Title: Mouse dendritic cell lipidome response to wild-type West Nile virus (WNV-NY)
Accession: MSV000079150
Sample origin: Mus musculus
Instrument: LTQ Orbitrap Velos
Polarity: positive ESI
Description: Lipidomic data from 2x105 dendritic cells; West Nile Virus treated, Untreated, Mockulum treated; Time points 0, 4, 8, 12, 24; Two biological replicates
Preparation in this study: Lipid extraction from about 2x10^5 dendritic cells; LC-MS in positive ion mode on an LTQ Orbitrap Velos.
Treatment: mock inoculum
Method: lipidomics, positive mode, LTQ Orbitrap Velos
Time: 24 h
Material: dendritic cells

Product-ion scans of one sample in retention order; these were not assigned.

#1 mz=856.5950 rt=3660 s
<moz>184.0283 431.3420 449.3237 651.3575 791.5574 797.5651 800.6539 821.7249 838.7357 839.7150</moz>
<rel_int>100 5 5 18 4 6 6 7 8 4</rel_int>

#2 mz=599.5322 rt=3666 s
<moz>311.2207 313.2129 314.3273 329.2200 347.2928 438.4655 493.5952 509.3770 522.2261 526.3149 527.5032 539.4570 541.4882 543.3878 544.3479 554.2981 555.2754 563.4625 581.5528 582.5560 583.6719 591.1644</moz>
<rel_int>6 25 6 7 7 5 4 6 5 5 7 4 7 32 6 5 7 13 100 29 4 5</rel_int>

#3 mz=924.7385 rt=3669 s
<moz>286.3342 311.1800 313.3130 381.3494 414.4174 537.6650 565.4436 584.0559 604.8827 626.4797 645.9202 665.7786 676.7887 706.5859 794.4956 843.6219 868.6494 888.9459 889.6781 897.5399 906.6990 907.5707</moz>
<rel_int>17 52 22 17 14 16 16 24 20 22 21 23 19 30 15 15 23 21 29 22 100 46</rel_int>

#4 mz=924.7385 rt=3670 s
<moz>295.3231 311.1271 468.3684 470.4047 481.5704 484.8619 509.6145 574.7498 621.4984 631.5171 670.1364 683.4395 687.6910 706.4548 716.8608 735.8397 762.1902 888.6144 907.1945 908.0372 909.1340 915.8014</moz>
<rel_int>53 40 50 37 67 44 35 39 34 68 50 31 35 86 68 37 38 62 100 77 43 39</rel_int>

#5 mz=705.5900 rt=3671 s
<moz>184.0755 185.0791 186.0798</moz>
<rel_int>100 26 11</rel_int>

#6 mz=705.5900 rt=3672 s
<moz>184.0344 185.0068 186.0245 687.6562</moz>
<rel_int>100 35 14 22</rel_int>

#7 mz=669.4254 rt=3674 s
<moz>255.2950 256.2848 269.3382 277.3416 283.2712 295.2486 311.2933 340.0237 341.0695 416.9824 466.4711 508.5876 544.4020 610.8327 611.5670 613.5099 623.4421 624.4168 633.6479 650.7007 651.7619 652.5458</moz>
<rel_int>12 4 5 10 6 93 9 32 6 6 6 5 9 6 10 12 5 23 12 21 80 100</rel_int>

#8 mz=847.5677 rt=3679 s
<moz>184.0986 465.3989 547.5724 548.6788 549.6584 550.6178 575.5859 576.6696 604.6279 606.0523 637.3763 641.3704 718.4268 770.6343 788.0111 791.4783 802.8400 812.7104 815.6151 828.8507 829.8209 830.8247</moz>
<rel_int>18 12 23 31 27 35 50 100 13 15 24 31 18 12 21 34 12 17 17 33 81 34</rel_int>

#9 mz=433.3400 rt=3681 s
<moz>127.0699 141.0580 148.9623 168.1948 170.1936 171.1301 275.0693 279.2075 289.1458 293.1559 307.2219 320.3036 320.9550 322.9672 363.3208 373.4527 377.1255 387.4259 397.3780 414.4466 415.4524 416.3419</moz>
<rel_int>65 75 26 5 5 5 83 6 88 26 26 5 27 17 5 6 39 6 16 21 100 19</rel_int>

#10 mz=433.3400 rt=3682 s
<moz>99.0877 123.1037 127.0561 141.0904 148.9473 245.1594 275.0878 279.2090 289.0710 293.2545 306.0776 307.2572 320.8638 322.8933 335.3316 377.0575 397.4112 414.4355 415.4123 416.2970</moz>
<rel_int>16 5 55 61 23 4 94 7 100 16 4 28 22 11 6 36 8 19 80 22</rel_int>

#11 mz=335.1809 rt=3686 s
<moz>205.0338 213.2229 215.1627 223.0740 243.2301 271.2366 277.2028 279.1486 281.2112 317.3311</moz>
<rel_int>9 10 8 27 44 49 8 100 9 16</rel_int>

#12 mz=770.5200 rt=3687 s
<moz>125.0012 184.0755 185.0791 186.0799 205.1609 219.1767 334.1799 551.3653 552.3494 770.5195</moz>
<rel_int>5 100 12 4 74 89 57 5 61 86</rel_int>

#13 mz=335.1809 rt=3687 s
<moz>205.0613 213.1679 215.2268 223.0330 243.1710 271.1896 277.1931 279.0952 281.1176 317.3140</moz>
<rel_int>7 10 7 24 50 47 9 100 7 17</rel_int>

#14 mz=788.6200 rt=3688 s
<moz>184.0152 185.0289 603.5839 647.5543 732.4414 770.7992</moz>
<rel_int>100 4 23 16 7 4</rel_int>

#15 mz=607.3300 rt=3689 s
<moz>223.0545 224.0580 241.0644 242.0683 279.1174 280.1209 281.1236 297.1281 298.1322 299.1333 336.1839 337.1865 343.0909 344.0933 345.0958 354.1951 362.1026 401.1593 494.1981 495.2026 551.2656 607.3282</moz>
<rel_int>7 4 3 3 26 33 16 4 6 3 3 4 3 3 2 2 2 2 3 6 5 100</rel_int>

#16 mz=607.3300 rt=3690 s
<moz>223.0183 241.0390 242.0627 271.1982 272.2234 273.2027 279.1039 280.1129 281.1024 297.1320 298.1258 335.2014 336.1986 337.1820 343.1029 354.2054 438.1521 493.2529 494.2318 495.2563 550.3453 551.3574</moz>
<rel_int>8 15 9 8 12 10 34 34 11 12 13 22 36 22 6 7 7 7 25 22 32 100</rel_int>

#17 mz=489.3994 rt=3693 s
<moz>111.1492 113.0830 127.1557 141.0853 148.9675 167.1037 289.1319 303.2011 307.1934 317.1963 321.3721 331.1913 335.2811 349.2451 391.4052 401.1482 431.4431 433.3863 453.3863 471.4743 472.4361 480.9980</moz>
<rel_int>8 23 15 45 20 8 53 20 98 9 16 28 18 40 10 8 8 37 20 100 11 7</rel_int>

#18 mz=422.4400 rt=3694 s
<moz>111.1236 156.1326 158.1466 184.2274 240.2458 254.2818 265.2740 268.2487 282.3363 296.3581 310.2589 338.3465 352.4299 366.3619 386.4124 387.4630 394.3467 403.7323 404.4120 405.4001 422.4455</moz>
<rel_int>2 2 41 2 5 7 2 6 8 6 7 4 5 7 4 6 28 3 36 13 100</rel_int>

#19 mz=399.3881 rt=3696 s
<moz>199.0340 231.0272 255.1548 299.2133 311.3095 325.3724 327.2277 343.2019 353.3150 381.3781</moz>
<rel_int>15 4 7 89 4 5 34 13 5 100</rel_int>

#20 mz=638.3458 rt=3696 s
<moz>255.2339 283.2655 309.2811 393.0921 394.0965 469.2223 470.2207 525.1830 525.2847 526.1893 526.2852 581.2476 582.2520 582.3555</moz>
<rel_int>5 6 5 7 4 5 12 7 4 20 14 14 100 5</rel_int>

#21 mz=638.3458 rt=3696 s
<moz>526.2398 581.3051 582.3106 620.7708 621.4352</moz>
<rel_int>7 20 100 15 33</rel_int>

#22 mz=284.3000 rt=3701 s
<moz>150.1021 178.2250 212.2457 213.2467 228.1903 230.2688 247.2953 248.2946 249.2404 266.2727 267.2268</moz>
<rel_int>4 4 5 5 5 8 8 24 48 52 100</rel_int>

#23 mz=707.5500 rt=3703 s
<moz>184.0168 185.0175 651.3994</moz>
<rel_int>100 18 35</rel_int>

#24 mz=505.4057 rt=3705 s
<moz>95.0862 97.1029 109.1020 123.1183 285.3290 310.3196 338.9474 433.3744 449.4120 493.7188</moz>
<rel_int>82 65 100 75 41 50 46 54 56 52</rel_int>

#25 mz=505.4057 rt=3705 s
<moz>235.2180 253.2220 283.1413 297.2607 431.4846 433.4911 449.5408 451.4420 459.5576 461.3344 477.5047 487.4236 488.4481</moz>
<rel_int>6 5 7 7 6 14 12 5 10 9 13 100 29</rel_int>

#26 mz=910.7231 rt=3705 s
<moz>283.1184 423.4462 493.5240 511.3626 525.5292 553.9302 601.6526 650.6277 655.4966 663.4969 675.5642 681.9561 691.6144 692.3615 721.4553 760.1462 762.5885 852.6093 854.5458 872.8129 892.9395 893.7570</moz>
<rel_int>22 26 28 41 24 24 37 54 25 40 26 31 29 29 32 67 31 34 49 36 100 36</rel_int>

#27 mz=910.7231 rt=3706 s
<moz>215.2231 283.3418 444.4883 474.1062 493.3461 544.3279 585.6368 612.6028 625.5917 628.8824 630.7729 650.6627 683.7321 692.3706 740.8652 751.2559 815.6034 850.8574 852.8029 853.5618 892.7751 893.5255</moz>
<rel_int>14 17 41 16 28 14 14 16 17 18 17 63 22 35 17 15 18 26 15 17 100 35</rel_int>

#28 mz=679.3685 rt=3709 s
<moz>184.0165 255.1451 525.3483 545.5706 567.4431 621.7549 623.4119 660.8346 661.5653 662.5831</moz>
<rel_int>22 12 5 5 12 5 100 10 33 16</rel_int>

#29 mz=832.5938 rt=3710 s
<moz>184.0184 355.1249 773.5970</moz>
<rel_int>100 4 9</rel_int>

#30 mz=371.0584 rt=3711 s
<moz>194.9852 259.2373 268.9639 294.9388 310.9447 328.9790 352.9985 355.0576</moz>
<rel_int>20 12 4 11 8 100 21 28</rel_int>

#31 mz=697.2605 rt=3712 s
<moz>283.2984 305.3226 311.2876 312.3417 323.3122 336.1896 337.2784 339.9977 394.4114 395.4354 396.3758 440.4163 456.4188 457.3770 458.2340 459.3144 491.2593 573.5818 641.4341 678.5627 679.7355 680.4338</moz>
<rel_int>8 29 38 9 100 18 13 39 13 49 41 10 6 13 25 9 27 6 22 30 71 82</rel_int>

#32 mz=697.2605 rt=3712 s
<moz>311.2428 312.3380 323.3026 336.2539 337.2305 340.0832 357.1128 362.3026 394.3745 395.3937 397.3974 439.3227 456.3241 457.3387 458.2949 491.3837 641.4731 661.6472 669.3815 678.7009 679.7640 680.4302</moz>
<rel_int>31 8 100 15 9 31 9 11 17 64 12 7 8 32 31 17 20 7 11 34 73 67</rel_int>

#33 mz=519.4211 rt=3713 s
<moz>253.3115 263.1000 281.2640 309.3299 447.4298 461.6562 463.3610 465.5468 477.4703 483.5631 500.5812 501.5093 502.4488</moz>
<rel_int>7 5 25 6 59 4 5 9 4 6 8 100 16</rel_int>

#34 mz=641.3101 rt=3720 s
<moz>249.2434 267.2355 340.0198 624.2160</moz>
<rel_int>5 53 23 100</rel_int>

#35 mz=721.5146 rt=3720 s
<moz>184.0754 185.0790 397.2786</moz>
<rel_int>100 12 5</rel_int>

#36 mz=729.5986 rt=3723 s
<moz>184.0315 670.5057 711.5922</moz>
<rel_int>100 15 17</rel_int>

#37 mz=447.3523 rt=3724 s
<moz>99.1003 141.0608 149.0635 289.0999 307.1738</moz>
<rel_int>19 67 6 100 27</rel_int>

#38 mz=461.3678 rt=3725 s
<moz>99.1099 113.1492 141.1207 149.0366 155.1396 289.1232 303.1219 307.2843 321.2968 443.4905 444.4443</moz>
<rel_int>36 10 77 12 49 100 94 38 36 31 5</rel_int>

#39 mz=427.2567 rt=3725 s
<moz>180.9823 194.9982 196.9776 197.0138 198.9931 210.9933 213.0089 214.9883 229.0040 247.0667 263.0618 265.0773 279.0570 279.0932 281.0723 295.0884 297.0677 345.1768 347.1565 363.1514 427.2563</moz>
<rel_int>5 15 10 31 16 26 35 27 75 5 14 50 13 20 43 11 23 5 7 4 100</rel_int>

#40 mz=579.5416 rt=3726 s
<moz>123.0589 137.0396 151.0903 165.1709 235.2053 253.1859 281.3123 295.2768 296.2533 309.3069 310.3107 311.3025 313.3158 323.3339 327.3081 341.3853 450.4297 507.5043 560.7515 561.5876 562.5187 579.5458</moz>
<rel_int>7 9 5 3 8 67 6 71 14 72 16 4 23 13 26 4 42 3 3 63 5 100</rel_int>

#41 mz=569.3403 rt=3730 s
<moz>238.9700 240.9861 254.9655 255.0019 256.9813 270.9971 307.0701 321.0495 323.0652 325.0810 337.0809 339.0608 389.1498 405.1442 407.1599 421.1389 487.2234</moz>
<rel_int>10 42 18 15 27 7 8 8 100 19 14 21 7 55 16 4 6</rel_int>

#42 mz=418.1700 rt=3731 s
<moz>147.0221 165.0100 305.1107 306.0121 361.1129 362.0751 362.6888 388.1982 399.4558 400.4490</moz>
<rel_int>5 8 7 7 37 100 5 13 12 8</rel_int>

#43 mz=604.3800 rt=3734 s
<moz>159.1927 223.0412 241.0250 271.2670 279.0826 297.0818 335.1442 343.0890 353.2445 399.1908 437.1889 493.2029 549.3429 575.4387</moz>
<rel_int>5 17 28 5 100 40 38 15 12 13 19 51 57 6</rel_int>

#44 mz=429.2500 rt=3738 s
<moz>199.0100 212.9900 214.0088 215.0051 216.9846 229.0040 230.0041 231.0006 265.0596 266.0782 267.0741 280.0942 281.0521 281.0904 282.0729 283.0693 297.0863 298.0684 299.0648 349.1537 359.0321 429.2558</moz>
<rel_int>6 6 4 6 4 8 9 15 4 7 14 6 4 8 7 11 4 4 7 4 4 100</rel_int>

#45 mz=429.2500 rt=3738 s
<moz>178.9767 179.9627 180.9227 195.0226 247.0179 248.0259 249.0064 261.0061 262.0367 263.0215 264.0682 265.0363 279.1006 318.8357 329.1868 330.0919 331.1008 341.0204 345.1895 347.1517 373.1908 411.4172</moz>
<rel_int>24 27 60 8 20 48 76 23 48 81 9 15 8 15 14 56 100 39 8 11 8 26</rel_int>

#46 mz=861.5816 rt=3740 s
<moz>749.4583 805.4354 806.5426</moz>
<rel_int>14 100 22</rel_int>

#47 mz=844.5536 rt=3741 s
<moz>182.1075 184.0406 219.1653 311.2015 547.5231 626.4947 639.3856 694.0083 732.4082 733.3846 784.8312 785.5798 786.5999 787.4363 788.3903 789.4021 809.7498 825.7885 826.7120 827.6447</moz>
<rel_int>20 6 8 7 5 9 9 9 8 4 9 28 8 23 100 19 10 9 20 12</rel_int>

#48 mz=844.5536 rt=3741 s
<moz>182.1316 183.9719 309.3008 573.3362 626.3870 639.4775 694.1815 732.4370 784.5488 785.5930 786.5562 787.4369 788.3871 789.3955 809.6952 825.6847 826.6747 827.7173</moz>
<rel_int>30 5 6 7 5 9 9 8 6 35 6 18 100 31 5 6 27 16</rel_int>

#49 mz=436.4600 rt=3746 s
<moz>184.0882 198.1815 212.1407 226.2498 240.2190 254.2185 268.2178 282.2684 296.2875 310.3096 324.3642 338.3476 352.4228 380.4290 401.4388 418.4004 419.4453</moz>
<rel_int>6 7 7 9 14 14 17 29 20 18 18 19 17 9 53 14 100</rel_int>

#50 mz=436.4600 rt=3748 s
<moz>198.1698 212.1580 226.2137 240.2112 254.2198 268.2449 282.2562 296.2731 310.3084 324.3308 338.3356 352.3872 366.3414 380.4339 401.4442 418.4708 419.4614</moz>
<rel_int>6 8 9 11 15 14 26 14 15 16 18 22 11 7 50 15 100</rel_int>

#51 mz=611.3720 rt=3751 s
<moz>355.1080 356.0943 499.3182 555.3726 556.1430</moz>
<rel_int>7 10 11 100 5</rel_int>

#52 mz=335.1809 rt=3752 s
<moz>205.0889 213.2282 215.1052 223.0186 243.1577 271.2073 277.2497 279.1023 281.1365 317.2856</moz>
<rel_int>7 9 7 21 51 41 12 100 6 25</rel_int>

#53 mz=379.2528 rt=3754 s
<moz>138.9895 157.0003 175.0627 191.0580 193.0736 207.0530 209.0688 243.1263 259.1217 261.1371 275.1165 277.1322 311.1896 327.1849 329.2004 379.2533</moz>
<rel_int>8 9 8 22 47 5 28 28 69 100 11 32 32 6 58 9</rel_int>

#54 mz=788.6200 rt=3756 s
<moz>184.0132 185.0065 603.5557 732.3489 770.6534</moz>
<rel_int>100 5 35 12 6</rel_int>

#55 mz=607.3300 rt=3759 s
<moz>223.0278 241.0263 242.0582 271.1769 272.1792 273.1843 279.1067 280.0821 281.0948 297.0979 298.1165 323.3063 335.1629 336.1698 337.1706 354.1611 493.2244 494.2133 495.2429 550.3411 551.3212 589.5934</moz>
<rel_int>6 9 7 7 10 7 28 26 8 10 10 10 17 29 17 6 6 24 22 30 100 8</rel_int>

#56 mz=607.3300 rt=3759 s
<moz>241.0639 271.1881 272.2239 273.2216 279.1024 280.1019 281.0961 297.1771 298.0947 309.3548 323.3375 335.1768 336.1777 337.1846 494.2608 495.2723 550.4156 551.3581 589.6100</moz>
<rel_int>5 6 8 5 15 15 5 6 5 4 7 11 21 14 12 17 17 100 6</rel_int>

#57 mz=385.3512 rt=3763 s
<moz>159.1192 177.1430 215.1662 217.1414 231.1707 241.2296 255.2223 257.3044 275.2528 285.2670 303.3064 367.3733</moz>
<rel_int>15 4 4 6 5 5 7 7 4 10 10 100</rel_int>

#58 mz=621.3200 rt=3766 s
<moz>241.1902 271.2257 279.1021 335.1885 433.2012 453.1594 509.2333 565.2988</moz>
<rel_int>7 15 6 18 12 5 44 100</rel_int>

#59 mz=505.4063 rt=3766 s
<moz>207.1951 239.1663 249.2414 267.1702 283.2549 387.3727 431.4918 433.4607 449.5412 451.2206 459.5188 461.2791 469.4601 477.4914 486.5102 487.4758 488.3430</moz>
<rel_int>5 5 6 4 5 4 4 10 8 5 5 6 7 8 4 100 23</rel_int>

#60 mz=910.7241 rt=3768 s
<moz>284.2838 311.3022 312.2596 497.5273 547.5485 655.3644 781.8982 791.5657 846.5061 847.9141 854.7367 865.7948 892.8306</moz>
<rel_int>6 100 25 4 5 5 6 5 5 7 7 5 33</rel_int>

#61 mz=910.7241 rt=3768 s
<moz>311.3728 313.3076 369.2339 409.3196 444.4481 470.2059 488.5742 495.5788 517.0929 629.7813 650.6436 654.3522 655.6912 659.1563 665.7051 693.4484 853.2343 854.5968 872.4050 875.9877 892.8231 893.7285</moz>
<rel_int>100 9 9 6 7 5 8 6 6 13 8 8 14 6 6 6 5 16 5 12 42 19</rel_int>

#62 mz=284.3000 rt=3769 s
<moz>172.2075 228.2756 230.2725 247.2763 248.2895 266.2590 267.2730</moz>
<rel_int>5 6 5 9 16 32 100</rel_int>

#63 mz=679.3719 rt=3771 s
<moz>184.0754 185.0797 279.1169 549.3217</moz>
<rel_int>100 17 6 4</rel_int>
